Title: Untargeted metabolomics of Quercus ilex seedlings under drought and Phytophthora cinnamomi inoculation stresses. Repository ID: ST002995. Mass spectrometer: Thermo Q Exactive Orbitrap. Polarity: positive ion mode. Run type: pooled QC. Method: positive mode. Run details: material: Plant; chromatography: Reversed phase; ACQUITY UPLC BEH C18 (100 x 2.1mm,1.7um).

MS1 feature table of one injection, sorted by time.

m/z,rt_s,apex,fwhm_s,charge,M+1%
167.070,109,1.1e6,14,-,-
171.065,109,8.9e5,25,-,-
137.060,110,2.2e6,14,1,7
111.023,110,1.4e6,144,-,-
116.972,110,9.1e5,141,-,-
139.039,111,5.1e6,26,-,-
169.049,111,1.3e6,29,-,-
129.054,112,6.3e6,5,-,-
305.065,112,5.1e6,13,1,14
116.986,112,2.7e6,43,-,-
150.969,112,1.2e6,214,-,-
103.054,112,1.2e6,10,-,-
152.047,112,1.0e6,196,-,-
596.147,113,3.6e6,38,1,24
167.971,113,1.9e6,126,-,-
161.969,117,1.5e6,141,-,-
319.100,118,2.1e6,7,1,12
314.144,118,1.1e6,9,1,11
129.054,119,6.1e6,37,-,-
177.956,119,1.5e6,126,-,-
116.986,120,2.6e6,5,-,-
120.981,120,1.0e6,76,-,-
120.966,120,1.0e6,124,-,-
303.105,122,1.2e6,19,1,12
102.970,123,2.3e6,33,-,-
139.075,123,2.0e6,15,1,8
131.950,126,1.1e6,142,-,-
172.977,127,6.4e6,135,-,-
159.013,127,3.0e6,159,1,4
215.948,127,8.7e5,120,-,-
102.970,128,2.3e6,61,-,-
190.144,128,1.1e6,13,1,10
145.086,129,5.4e6,12,1,8
167.068,129,3.9e6,12,1,8
103.039,129,1.5e6,14,-,-
149.961,130,6.5e6,131,1,2
116.986,130,2.7e6,9,-,-
229.927,130,1.9e6,111,-,-
127.075,130,1.9e6,13,1,8
328.139,130,1.5e6,15,1,16
